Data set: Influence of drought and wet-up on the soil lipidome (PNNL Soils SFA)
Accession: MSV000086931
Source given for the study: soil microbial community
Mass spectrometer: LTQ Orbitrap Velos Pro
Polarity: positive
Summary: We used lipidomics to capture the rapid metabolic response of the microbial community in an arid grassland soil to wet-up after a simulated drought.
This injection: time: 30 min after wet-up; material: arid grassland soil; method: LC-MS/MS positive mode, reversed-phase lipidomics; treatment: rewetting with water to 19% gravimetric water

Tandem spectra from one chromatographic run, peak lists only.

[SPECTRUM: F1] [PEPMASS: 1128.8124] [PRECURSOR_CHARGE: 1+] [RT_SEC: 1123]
m/z INTENSITY
1110.8722 395
963.9289 52
677.4946 47
676.4813 66
663.4216 699
662.4239 1000
661.4843 492
645.4741 248
644.3907 484
643.3998 208
626.3929 59
$$$$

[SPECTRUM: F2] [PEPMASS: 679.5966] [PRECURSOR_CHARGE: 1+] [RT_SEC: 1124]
m/z INTENSITY
679.5958 1000
397.3416 84
366.2994 40
356.2786 17
338.2683 362
184.0730 39
153.0604 22
152.0564 182
116.0702 65
$$$$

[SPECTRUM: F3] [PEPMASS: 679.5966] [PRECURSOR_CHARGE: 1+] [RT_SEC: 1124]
m/z INTENSITY
662.5305 75
661.6728 390
660.7264 104
643.6151 49
620.6422 41
524.5418 46
397.3710 223
366.3078 111
356.3287 41
339.3027 89
338.3100 1000
152.0150 94
$$$$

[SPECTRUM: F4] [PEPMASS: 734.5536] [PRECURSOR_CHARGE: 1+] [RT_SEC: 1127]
m/z INTENSITY
556.5073 69
554.4919 132
538.4965 55
536.4811 278
524.4811 123
508.4867 151
374.3044 103
356.2939 56
294.2784 109
280.2624 53
278.2469 189
276.2679 1000
274.2525 137
259.2414 131
185.0765 102
184.0729 549
98.0595 54
95.0850 47
$$$$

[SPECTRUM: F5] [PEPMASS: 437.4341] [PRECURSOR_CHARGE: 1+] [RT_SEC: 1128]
m/z INTENSITY
437.4399 1000
419.3911 417
409.3279 20
381.3181 22
151.1288 18
137.0929 17
123.0660 33
111.1025 19
109.1413 41
97.0660 22
95.1190 19
$$$$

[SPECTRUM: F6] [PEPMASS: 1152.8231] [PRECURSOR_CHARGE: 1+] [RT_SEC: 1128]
m/z INTENSITY
1134.8163 265
675.4033 1000
661.3723 185
657.3931 456
643.3825 107
639.4734 63
606.3812 42
$$$$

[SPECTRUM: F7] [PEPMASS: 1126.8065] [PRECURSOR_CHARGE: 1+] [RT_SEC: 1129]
m/z INTENSITY
1108.8335 253
961.8530 43
675.4083 349
661.4097 1000
657.4500 150
643.4572 492
625.4913 64
$$$$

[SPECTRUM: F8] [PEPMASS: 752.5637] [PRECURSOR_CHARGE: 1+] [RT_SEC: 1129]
m/z INTENSITY
752.5657 607
466.3274 41
184.0728 1000
104.1065 267
$$$$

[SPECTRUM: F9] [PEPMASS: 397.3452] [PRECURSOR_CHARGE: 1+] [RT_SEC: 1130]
m/z INTENSITY
379.3372 296
339.3147 70
315.2993 57
301.1299 52
275.2363 47
271.1594 93
261.2079 1000
257.1166 46
243.1472 56
205.1361 50
191.1682 64
177.1040 146
175.0493 91
163.0818 209
161.0649 78
149.1266 66
135.0406 52
95.0975 43
$$$$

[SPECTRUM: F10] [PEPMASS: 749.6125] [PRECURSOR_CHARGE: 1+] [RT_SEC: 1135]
m/z INTENSITY
707.6234 42
633.5963 50
519.4506 59
505.4349 556
491.4541 104
477.4403 1000
410.3609 50
392.3505 78
245.1851 177
227.1749 116
199.1800 209
184.0729 75
$$$$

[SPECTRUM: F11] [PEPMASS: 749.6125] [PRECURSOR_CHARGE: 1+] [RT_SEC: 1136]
m/z INTENSITY
731.6815 177
721.5812 50
650.5449 42
636.6019 1000
635.9387 125
618.5350 173
505.4379 87
358.2748 71
245.1438 106
$$$$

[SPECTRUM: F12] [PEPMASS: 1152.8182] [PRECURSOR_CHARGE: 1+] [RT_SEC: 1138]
m/z INTENSITY
1152.8352 464
1134.8022 377
1094.7684 785
987.7984 48
675.4372 495
661.3743 1000
657.4659 239
643.3849 438
629.3383 69
628.4581 80
625.4711 60
592.4745 42
$$$$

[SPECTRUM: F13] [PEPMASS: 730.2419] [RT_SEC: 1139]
m/z INTENSITY
712.6514 54
711.6573 73
681.1801 1000
575.6060 220
237.0675 125
$$$$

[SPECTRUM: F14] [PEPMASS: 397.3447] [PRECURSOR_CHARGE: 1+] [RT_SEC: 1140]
m/z INTENSITY
379.3225 549
339.2392 86
315.2889 128
301.3057 67
287.2526 66
271.1622 103
261.2230 1000
257.1889 108
243.2359 100
215.1715 69
191.2335 89
189.1681 82
177.0855 158
175.1596 78
163.0964 270
161.0457 118
149.0523 76
135.1213 95
$$$$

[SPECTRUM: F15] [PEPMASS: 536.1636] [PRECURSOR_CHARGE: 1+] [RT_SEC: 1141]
m/z INTENSITY
415.0358 404
359.0277 62
344.9757 83
341.0172 158
326.9652 149
299.0611 375
281.0504 1000
223.0632 88
221.0841 127
149.0446 285
147.0654 227
$$$$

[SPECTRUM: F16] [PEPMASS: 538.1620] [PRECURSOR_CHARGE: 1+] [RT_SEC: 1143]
m/z INTENSITY
417.0339 676
416.0360 104
415.0348 92
346.9727 111
343.0143 205
328.9621 193
301.0581 359
300.0612 139
299.0607 306
283.0475 1000
282.0507 377
281.0503 837
223.0665 91
221.0837 146
151.0411 107
149.0618 93
149.0445 414
147.0653 342
$$$$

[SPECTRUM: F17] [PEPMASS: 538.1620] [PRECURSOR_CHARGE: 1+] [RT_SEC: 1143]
m/z INTENSITY
521.1304 1000
520.2176 97
505.1404 406
283.0143 113
282.0212 45
281.0051 84
$$$$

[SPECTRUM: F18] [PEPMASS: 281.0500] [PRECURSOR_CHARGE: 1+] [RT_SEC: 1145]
m/z INTENSITY
267.0398 140
265.0410 180
264.2568 171
263.1677 1000
249.2454 131
245.2291 474
238.2496 117
235.0515 88
225.0961 383
222.1945 56
221.1146 82
208.1417 43
195.1284 76
181.1984 67
177.1115 86
156.0836 112
149.1117 48
146.0787 80
$$$$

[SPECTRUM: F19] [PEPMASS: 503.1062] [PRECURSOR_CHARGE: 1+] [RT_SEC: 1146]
m/z INTENSITY
415.0357 486
359.0278 92
344.9756 225
341.0171 273
326.9650 377
299.0611 368
281.0504 1000
239.0944 45
221.0838 272
149.0445 668
147.0653 577
$$$$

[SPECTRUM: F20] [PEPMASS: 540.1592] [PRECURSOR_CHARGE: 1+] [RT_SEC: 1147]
m/z INTENSITY
419.0315 529
418.0343 170
417.0342 201
343.0143 135
330.9590 128
328.9621 131
303.0562 150
302.0587 131
301.0581 362
285.0447 412
284.0482 314
283.0476 1000
282.0504 274
281.0503 273
151.0411 218
149.0620 184
149.0445 316
147.0652 243
$$$$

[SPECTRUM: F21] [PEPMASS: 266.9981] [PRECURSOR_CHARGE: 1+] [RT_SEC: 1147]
m/z INTENSITY
251.9894 399
250.9860 1000
248.9814 662
$$$$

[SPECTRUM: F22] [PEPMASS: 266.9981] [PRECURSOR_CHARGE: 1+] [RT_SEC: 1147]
m/z INTENSITY
249.1513 1000
248.2231 129
240.9474 504
231.1405 165
225.1730 256
211.1917 206
210.2246 59
207.1844 64
197.1753 103
188.7919 215
163.0906 146
99.0045 68
$$$$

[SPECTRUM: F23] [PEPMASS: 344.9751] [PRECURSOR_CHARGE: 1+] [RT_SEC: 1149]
m/z INTENSITY
333.1172 269
328.2322 330
327.1863 1000
316.0301 110
289.1848 164
287.1698 422
275.9484 241
275.3087 192
265.3208 164
233.1528 209
231.9874 167
229.2920 127
225.0471 156
221.1703 263
215.1439 167
177.1807 76
163.2074 92
151.0930 164
$$$$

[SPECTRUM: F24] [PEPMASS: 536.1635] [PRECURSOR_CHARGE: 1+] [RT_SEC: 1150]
m/z INTENSITY
415.0357 405
359.0276 56
344.9756 82
341.0172 160
326.9651 142
299.0611 371
281.0504 1000
223.0631 90
221.0840 122
149.0446 279
147.0654 224
$$$$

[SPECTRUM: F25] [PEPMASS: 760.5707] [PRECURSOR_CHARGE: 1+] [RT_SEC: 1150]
m/z INTENSITY
500.3935 48
498.3774 47
496.3623 40
186.0771 96
185.0764 249
184.0729 1000
$$$$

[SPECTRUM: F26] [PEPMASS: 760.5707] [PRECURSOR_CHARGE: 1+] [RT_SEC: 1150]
m/z INTENSITY
742.6743 94
702.4978 43
500.5434 217
498.5053 236
496.4565 212
482.4008 92
480.3028 82
478.4459 83
186.0060 109
185.0160 289
184.0216 1000
$$$$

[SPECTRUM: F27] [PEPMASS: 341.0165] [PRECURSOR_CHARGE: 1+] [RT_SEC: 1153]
m/z INTENSITY
331.0616 73
327.2089 91
326.0347 1000
325.0141 876
323.3074 423
299.0724 206
297.2918 57
285.2034 295
266.1067 64
259.2673 83
257.3083 96
255.1376 56
250.1158 53
231.9246 89
231.1834 69
225.0378 58
218.9787 193
215.2412 57
$$$$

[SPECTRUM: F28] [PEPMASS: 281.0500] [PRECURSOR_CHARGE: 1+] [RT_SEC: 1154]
m/z INTENSITY
267.1599 374
264.9769 235
245.2277 388
221.1765 118
206.1113 254
198.1588 119
191.1233 188
185.1239 835
184.1882 484
178.9714 896
178.1703 172
175.2045 155
171.0835 611
151.1070 233
149.1501 226
137.1389 274
125.1427 312
123.1076 1000
$$$$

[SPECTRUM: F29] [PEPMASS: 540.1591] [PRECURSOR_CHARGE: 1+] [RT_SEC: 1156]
m/z INTENSITY
419.0312 491
418.0331 131
417.0323 169
345.0114 128
330.9611 130
328.9620 114
303.0556 168
302.0579 160
301.0583 349
285.0443 393
284.0474 297
283.0472 1000
282.0505 281
281.0500 276
151.0410 259
149.0617 175
149.0443 319
147.0652 219
$$$$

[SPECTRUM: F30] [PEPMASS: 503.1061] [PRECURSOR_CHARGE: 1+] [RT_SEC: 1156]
m/z INTENSITY
415.0351 457
359.0275 108
344.9752 225
341.0165 240
326.9646 373
299.0606 367
281.0500 1000
239.0941 59
221.0835 280
149.0443 686
147.0651 557
$$$$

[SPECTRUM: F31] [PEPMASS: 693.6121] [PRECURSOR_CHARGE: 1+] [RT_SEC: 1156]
m/z INTENSITY
693.6125 1000
411.3569 63
380.3152 22
370.2944 15
366.2995 22
353.2869 35
352.2838 285
237.2209 12
185.0766 15
184.0729 117
116.0702 49
$$$$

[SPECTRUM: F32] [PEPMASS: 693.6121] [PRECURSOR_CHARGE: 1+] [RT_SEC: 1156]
m/z INTENSITY
675.6624 131
674.6830 62
634.6455 43
411.3977 224
380.3636 98
370.3495 60
366.3426 94
353.3150 72
352.3289 1000
184.0562 154
$$$$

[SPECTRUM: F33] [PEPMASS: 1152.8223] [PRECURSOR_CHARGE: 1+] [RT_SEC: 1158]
m/z INTENSITY
1134.9058 260
675.4241 177
661.3992 1000
657.4282 85
643.3847 517
625.4456 78
592.3346 59
$$$$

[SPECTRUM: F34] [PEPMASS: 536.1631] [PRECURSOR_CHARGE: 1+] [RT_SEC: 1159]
m/z INTENSITY
415.0354 388
359.0272 58
344.9754 83
341.0168 151
326.9648 136
299.0608 360
281.0502 1000
223.0629 84
221.0838 118
149.0444 272
147.0652 226
$$$$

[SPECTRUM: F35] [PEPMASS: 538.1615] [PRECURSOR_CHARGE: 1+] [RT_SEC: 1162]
m/z INTENSITY
417.0335 771
416.0352 124
415.0342 93
346.9730 112
343.0150 197
328.9618 193
301.0579 398
300.0613 161
299.0607 314
283.0473 1000
282.0505 404
281.0501 909
223.0666 95
221.0839 147
151.0409 134
149.0618 107
149.0444 456
147.0652 374
$$$$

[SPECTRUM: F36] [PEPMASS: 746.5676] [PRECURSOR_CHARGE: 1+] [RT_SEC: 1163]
m/z INTENSITY
728.6547 100
183.9760 1000
$$$$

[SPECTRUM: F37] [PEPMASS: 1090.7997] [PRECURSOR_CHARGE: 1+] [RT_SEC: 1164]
m/z INTENSITY
1090.8964 1000
1090.1715 554
$$$$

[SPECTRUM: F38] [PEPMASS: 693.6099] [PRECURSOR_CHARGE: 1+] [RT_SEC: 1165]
m/z INTENSITY
693.6130 1000
439.3889 16
425.3729 20
411.3573 29
410.3440 18
409.3419 45
381.3181 32
380.3154 90
367.3026 33
366.2998 96
353.2873 46
352.2841 135
351.2716 73
350.2682 215
186.0775 12
185.0767 24
184.0731 89
116.0702 98
$$$$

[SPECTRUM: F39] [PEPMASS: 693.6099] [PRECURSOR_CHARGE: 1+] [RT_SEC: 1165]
m/z INTENSITY
676.7967 236
675.8654 79
634.6749 139
439.4829 97
425.4822 127
411.4494 148
410.4594 68
409.4357 226
381.4040 111
380.4133 497
368.4236 74
367.4052 134
366.4093 583
353.4060 133
352.3822 686
351.3965 234
350.3616 1000
184.0845 107
$$$$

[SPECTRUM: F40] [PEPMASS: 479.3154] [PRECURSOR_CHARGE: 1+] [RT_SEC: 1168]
m/z INTENSITY
465.4163 100
462.4869 119
461.4350 1000
460.4923 92
447.3949 517
443.4102 162
423.1645 57
408.4866 102
$$$$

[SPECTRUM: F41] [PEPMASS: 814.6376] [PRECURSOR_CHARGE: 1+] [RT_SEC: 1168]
m/z INTENSITY
797.6194 44
796.6099 416
778.7196 61
652.5828 1000
634.6173 102
$$$$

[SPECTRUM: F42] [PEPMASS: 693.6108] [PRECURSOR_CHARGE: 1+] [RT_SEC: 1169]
m/z INTENSITY
693.6125 1000
439.3883 14
409.3416 67
380.3150 60
368.2790 15
366.2995 50
352.2838 42
351.2714 20
350.2680 292
235.2052 12
185.0765 32
184.0729 228
152.0563 20
116.0702 75
$$$$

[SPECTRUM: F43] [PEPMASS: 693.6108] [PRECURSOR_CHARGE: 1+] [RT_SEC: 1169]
m/z INTENSITY
675.6709 168
674.7234 80
634.6229 63
552.6097 52
538.6711 92
439.4262 53
409.3968 201
380.3354 220
368.3012 61
366.3387 215
352.3536 169
351.2758 91
350.3084 1000
185.0613 46
184.0514 347
$$$$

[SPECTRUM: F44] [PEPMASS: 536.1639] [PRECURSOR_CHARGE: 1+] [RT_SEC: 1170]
m/z INTENSITY
415.0354 343
359.0273 40
344.9755 98
341.0168 146
326.9650 151
299.0608 375
281.0502 1000
263.2554 50
262.2522 46
223.0630 80
221.0837 120
149.0444 287
147.0652 245
$$$$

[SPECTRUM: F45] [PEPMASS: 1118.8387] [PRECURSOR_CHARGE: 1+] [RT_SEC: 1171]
m/z INTENSITY
1112.2428 462
1048.8358 354
827.1693 342
674.5551 608
646.5485 999
628.5366 379
609.3956 506
607.4217 353
561.4542 1000
478.3119 328
464.4376 587
383.4056 371
296.1973 366
269.2112 328
232.1970 335
182.9099 334
146.8906 268
121.1585 252
$$$$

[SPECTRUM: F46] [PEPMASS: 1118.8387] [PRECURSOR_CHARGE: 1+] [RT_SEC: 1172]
m/z INTENSITY
1100.8978 271
987.7677 48
627.4225 1000
609.4017 461
591.4429 66
558.3881 45
$$$$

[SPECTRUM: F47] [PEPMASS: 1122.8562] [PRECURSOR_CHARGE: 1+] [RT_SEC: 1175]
m/z INTENSITY
1104.9116 162
783.6661 374
765.7194 92
751.7538 701
733.4995 68
719.6595 1000
701.7364 106
687.7588 335
687.1423 40
669.6620 122
651.8433 41
637.8524 48
619.7916 43
559.3097 59
$$$$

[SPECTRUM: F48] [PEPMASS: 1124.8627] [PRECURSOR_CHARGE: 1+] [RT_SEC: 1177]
m/z INTENSITY
1107.7505 96
1106.8865 1000
1095.8966 145
1088.9653 564
785.7010 421
784.9442 314
783.6600 125
753.7432 662
752.7023 274
751.6461 274
728.4558 92
721.6584 683
720.6492 508
719.7153 360
689.7031 328
688.7460 101
671.6792 365
670.8216 148
$$$$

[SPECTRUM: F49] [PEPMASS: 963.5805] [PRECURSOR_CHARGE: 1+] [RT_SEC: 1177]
m/z INTENSITY
963.5746 144
945.5696 288
889.5442 67
876.5739 100
859.5698 83
685.2839 1000
667.2746 373
666.2668 135
653.2601 86
641.2947 252
625.2640 728
621.2324 104
611.2482 61
598.2766 647
597.2692 779
581.2752 190
567.2585 61
563.2635 302
$$$$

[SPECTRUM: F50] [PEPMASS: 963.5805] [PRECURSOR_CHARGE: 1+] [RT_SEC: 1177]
m/z INTENSITY
946.5938 44
945.5961 1000
889.6182 112
685.3796 856
684.4224 50
597.3434 149
$$$$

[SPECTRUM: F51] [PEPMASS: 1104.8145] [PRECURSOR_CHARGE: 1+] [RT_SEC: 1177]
m/z INTENSITY
1104.9813 1000
1104.2567 350
$$$$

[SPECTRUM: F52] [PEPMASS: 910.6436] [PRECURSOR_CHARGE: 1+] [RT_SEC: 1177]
m/z INTENSITY
893.7553 145
892.7384 1000
891.9902 108
878.6635 94
875.6474 118
874.7178 129
852.7159 54
850.7543 99
842.4719 70
730.9627 56
713.5072 306
695.5779 75
632.3500 96
387.2173 362
369.2695 97
$$$$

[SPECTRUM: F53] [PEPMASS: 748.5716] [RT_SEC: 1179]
m/z INTENSITY
186.0771 94
185.0764 254
184.0728 1000
$$$$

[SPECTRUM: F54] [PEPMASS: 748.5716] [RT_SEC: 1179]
m/z INTENSITY
730.6937 381
729.8635 95
712.6713 44
706.7433 214
688.8081 63
593.6042 83
586.6160 106
568.5292 94
498.3937 88
486.3957 117
186.0132 123
185.0219 298
184.0279 1000
$$$$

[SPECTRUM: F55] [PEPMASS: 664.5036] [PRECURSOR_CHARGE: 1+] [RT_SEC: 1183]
m/z INTENSITY
664.5040 449
137.0648 251
136.0614 1000
$$$$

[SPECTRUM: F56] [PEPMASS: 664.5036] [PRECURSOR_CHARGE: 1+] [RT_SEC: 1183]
m/z INTENSITY
646.6125 793
645.7341 176
628.6362 122
608.4053 52
591.4678 103
528.5078 49
509.5574 62
366.4232 45
365.2833 51
300.3147 47
136.9765 408
135.9838 1000
$$$$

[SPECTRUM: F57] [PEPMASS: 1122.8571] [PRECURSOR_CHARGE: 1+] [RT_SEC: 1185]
m/z INTENSITY
1105.7552 82
1104.7511 490
1086.9167 62
875.1836 55
842.6025 59
783.6990 504
765.6956 54
752.5470 81
751.7415 655
733.7437 88
719.6587 1000
701.6617 114
687.7350 429
669.7025 247
661.4585 198
625.5228 55
559.5003 70
558.4386 99
$$$$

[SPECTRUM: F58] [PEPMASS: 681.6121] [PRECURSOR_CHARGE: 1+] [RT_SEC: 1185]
m/z INTENSITY
681.6212 1000
663.6599 82
662.6916 22
645.7044 13
622.5731 13
397.3596 58
380.3098 15
366.2975 24
356.2168 19
339.2531 16
338.2720 262
$$$$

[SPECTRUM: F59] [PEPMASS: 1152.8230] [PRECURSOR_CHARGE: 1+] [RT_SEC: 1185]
m/z INTENSITY
1134.7880 246
661.3636 1000
643.3828 565
625.3600 72
592.4041 72
$$$$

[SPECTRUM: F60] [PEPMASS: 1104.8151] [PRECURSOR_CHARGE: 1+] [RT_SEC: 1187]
m/z INTENSITY
1104.8912 1000
1104.0946 152
$$$$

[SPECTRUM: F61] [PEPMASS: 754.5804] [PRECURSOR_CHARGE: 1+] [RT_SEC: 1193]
m/z INTENSITY
736.6794 495
722.6642 250
718.6733 104
704.6519 98
613.5234 44
574.5164 51
326.3401 149
308.1622 57
184.0728 1000
104.1069 44
$$$$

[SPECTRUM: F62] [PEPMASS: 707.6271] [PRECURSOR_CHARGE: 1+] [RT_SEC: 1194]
m/z INTENSITY
689.6807 86
425.3968 212
384.3230 54
367.3282 136
366.3094 1000
184.0119 64
$$$$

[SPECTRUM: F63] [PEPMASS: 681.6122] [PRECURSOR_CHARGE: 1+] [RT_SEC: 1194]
m/z INTENSITY
663.7160 435
662.8591 96
645.7233 84
622.6462 53
397.3772 214
380.3577 51
366.3285 71
356.2984 70
339.3000 123
338.2879 1000
$$$$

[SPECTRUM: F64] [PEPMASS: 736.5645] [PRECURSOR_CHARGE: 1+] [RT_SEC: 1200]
m/z INTENSITY
558.5248 64
556.5078 152
540.5126 71
538.4969 361
526.4969 147
510.5027 191
500.3936 885
482.3832 175
472.3622 797
454.3522 164
376.3206 149
294.2785 116
280.2627 347
276.2680 1000
259.2416 125
236.1488 155
185.0767 125
184.0730 730
$$$$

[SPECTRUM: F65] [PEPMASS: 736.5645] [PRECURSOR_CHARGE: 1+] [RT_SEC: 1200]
m/z INTENSITY
718.6343 98
574.5253 390
558.5261 218
556.5263 1000
538.5576 597
501.4597 126
500.4081 675
482.4174 240
473.4027 90
472.3962 541
454.3734 220
394.3343 99
369.4152 80
368.3991 107
280.3018 83
276.2328 93
259.2797 56
184.0134 103
$$$$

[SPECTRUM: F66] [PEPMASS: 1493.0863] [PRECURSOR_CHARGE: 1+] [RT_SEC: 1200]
m/z INTENSITY
1318.1323 920
1317.1647 1000
$$$$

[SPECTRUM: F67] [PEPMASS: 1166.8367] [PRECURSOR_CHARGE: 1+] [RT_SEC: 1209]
m/z INTENSITY
1148.8842 239
675.3865 59
661.4182 1000
643.4268 595
625.4433 87
592.4467 51
$$$$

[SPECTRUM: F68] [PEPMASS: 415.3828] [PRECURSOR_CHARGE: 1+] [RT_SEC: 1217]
m/z INTENSITY
397.3609 463
396.3493 1000
298.2246 62
284.1793 46
256.1750 63
242.1992 47
109.0427 62
97.0946 57
$$$$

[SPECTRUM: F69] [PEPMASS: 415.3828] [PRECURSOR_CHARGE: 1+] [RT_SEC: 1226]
m/z INTENSITY
397.3397 1000
396.3402 926
395.4230 65
299.2176 65
298.2015 92
284.2531 52
257.1110 53
256.1451 103
242.0998 55
123.0882 47
110.1371 52
109.0265 100
98.0812 40
97.0775 97
$$$$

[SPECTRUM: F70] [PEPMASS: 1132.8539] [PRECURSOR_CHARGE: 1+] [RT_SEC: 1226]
m/z INTENSITY
1114.9587 230
1001.8883 43
627.4123 1000
609.4168 478
591.4378 61
558.4133 65
$$$$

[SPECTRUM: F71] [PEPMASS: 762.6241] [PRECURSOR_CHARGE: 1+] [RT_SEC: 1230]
m/z INTENSITY
744.7086 125
743.7380 43
720.7921 54
501.4136 100
500.4313 1000
499.4758 93
498.4199 717
482.4210 342
480.3893 346
236.1006 41
184.0078 80
$$$$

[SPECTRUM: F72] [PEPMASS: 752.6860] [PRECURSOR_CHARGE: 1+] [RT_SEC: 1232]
m/z INTENSITY
735.6386 1000
717.7449 262
495.4500 75
425.4065 146
$$$$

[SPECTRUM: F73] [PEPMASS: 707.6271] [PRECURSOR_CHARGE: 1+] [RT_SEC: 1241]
m/z INTENSITY
689.7158 147
688.7457 42
648.6620 48
552.5783 67
425.4333 210
367.3246 104
366.3478 1000
352.3273 54
184.0292 76
$$$$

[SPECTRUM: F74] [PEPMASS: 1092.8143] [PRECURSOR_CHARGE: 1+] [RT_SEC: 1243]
m/z INTENSITY
1092.9114 1000
1092.1602 407
$$$$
